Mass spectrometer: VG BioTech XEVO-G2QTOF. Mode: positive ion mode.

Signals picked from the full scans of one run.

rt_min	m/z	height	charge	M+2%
11.03	675.223	3.1e3	-	-
11.05	653.296	7.2e3	1	-
11.05	338.340	3.7e3	-	-
11.05	188.958	2.9e3	-	-
11.05	281.247	9.9e2	-	-
11.07	625.268	5.7e3	1	14
11.07	608.264	5.5e3	-	-
11.11	621.271	1.9e5	1	10
11.11	620.263	5.6e3	-	-
11.11	669.261	2.2e3	-	-
11.11	667.277	2.1e3	-	-
11.11	653.257	2.0e3	-	-
11.13	609.271	6.6e4	1	9
11.13	1230.537	2.2e3	-	-
11.13	282.280	1.4e3	-	-
11.18	591.261	9.3e3	-	-
11.18	593.348	8.8e3	-	-
11.18	641.262	3.8e3	-	-
11.18	273.130	1.1e3	-	-
11.18	657.262	1.0e3	1	-
11.20	593.277	4.0e5	1	8
11.20	592.269	2.6e4	-	-
11.20	637.266	8.9e3	1	-
11.20	591.265	7.7e3	-	-
11.20	624.256	9.8e2	-	-
11.27	631.234	2.4e3	1	15
11.30	338.342	2.2e3	-	-
11.32	623.286	4.0e4	1	-
11.32	639.282	5.1e3	1	-
11.32	531.344	1.4e3	-	-
11.32	505.294	1.1e3	-	-
11.36	661.243	4.9e3	-	-
11.36	525.224	2.7e3	1	-
11.36	224.166	8.8e2	-	-
11.40	622.282	2.0e3	-	-
11.40	639.295	9.8e2	-	-
11.43	607.293	3.2e5	1	-
11.43	606.285	8.9e3	-	-
11.43	645.249	8.5e3	1	13
11.43	1215.583	7.4e3	-	-
11.43	655.280	4.9e3	1	-
11.43	610.303	4.7e3	-	-
11.43	1251.538	4.5e3	-	-
11.43	652.288	8.9e2	-	-
11.43	608.370	8.5e2	-	-
11.50	653.301	1.6e3	-	-
11.51	429.240	3.4e3	-	-
11.51	149.024	9.1e2	-	-
11.56	897.592	2.0e3	-	-
11.56	853.563	2.0e3	-	-
11.56	809.538	1.9e3	1	-
11.58	721.489	1.9e3	1	-
11.58	766.517	9.1e2	-	-
11.62	633.435	2.1e3	1	-
11.62	785.460	1.8e3	1	19
11.62	589.410	1.5e3	-	-
11.62	545.381	1.4e3	-	-
11.62	593.282	9.6e2	-	-
11.74	525.224	2.6e3	1	20
11.84	245.115	1.4e3	-	-
11.88	813.489	2.5e3	1	-
11.91	338.341	8.1e3	1	2
11.97	925.629	9.7e2	1	20
11.97	504.308	9.4e2	2	-
11.98	881.596	1.1e3	1	18
12.01	837.557	8.9e2	-	-
12.15	465.327	8.8e2	1	15
12.16	465.335	1.4e3	1	10
12.17	188.958	3.2e3	-	-
12.42	149.930	2.5e3	-	-
12.42	101.071	2.1e3	-	-
12.42	85.076	2.0e3	-	-
12.45	147.931	2.5e3	-	-
12.45	190.957	2.7e3	1	-
12.48	557.096	1.7e3	1	38
12.57	146.979	1.1e3	-	-
12.59	102.127	2.2e3	1	-
12.59	525.221	1.1e3	-	-
12.60	144.982	2.7e3	1	-
12.66	104.107	1.3e3	1	-
12.70	128.106	2.2e3	1	-
12.78	184.985	3.7e4	-	-
12.78	186.981	1.5e4	-	-
12.78	223.988	4.5e3	-	-
12.78	142.122	2.2e3	-	-
12.78	135.080	1.9e3	-	-
12.78	121.064	1.8e3	-	-
12.78	116.070	1.0e3	-	-
12.79	111.020	3.7e4	-	-
12.79	112.018	1.6e4	-	-
12.79	90.506	6.4e3	-	-
12.79	111.521	4.9e3	-	-
12.79	91.504	2.8e3	-	-
12.79	113.017	2.5e3	1	-
12.79	112.518	2.1e3	-	-
12.79	131.533	2.0e3	-	-
12.79	182.961	1.9e3	-	-
12.79	156.989	1.9e3	-	-
12.79	182.983	1.4e3	-	-
12.90	174.956	8.8e2	-	-
12.93	241.884	1.1e3	1	19
12.94	282.911	1.1e3	-	-
12.98	110.020	5.3e3	-	-
12.98	158.003	1.2e3	1	-
12.99	154.990	1.6e3	-	-
12.99	89.507	1.6e3	-	-
13.04	169.975	1.1e3	-	-
13.04	184.985	8.6e2	-	-
13.08	182.985	3.1e3	-	-
13.11	128.951	1.1e3	-	-
13.12	171.992	9.1e2	-	-
13.13	113.963	1.6e3	-	-
13.17	130.966	2.5e3	-	-
13.21	186.956	1.9e3	-	-
13.35	158.961	5.3e3	-	-
13.66	141.958	8.9e3	-	-
13.96	118.942	1.8e3	-	-
14.34	186.956	1.0e3	1	-
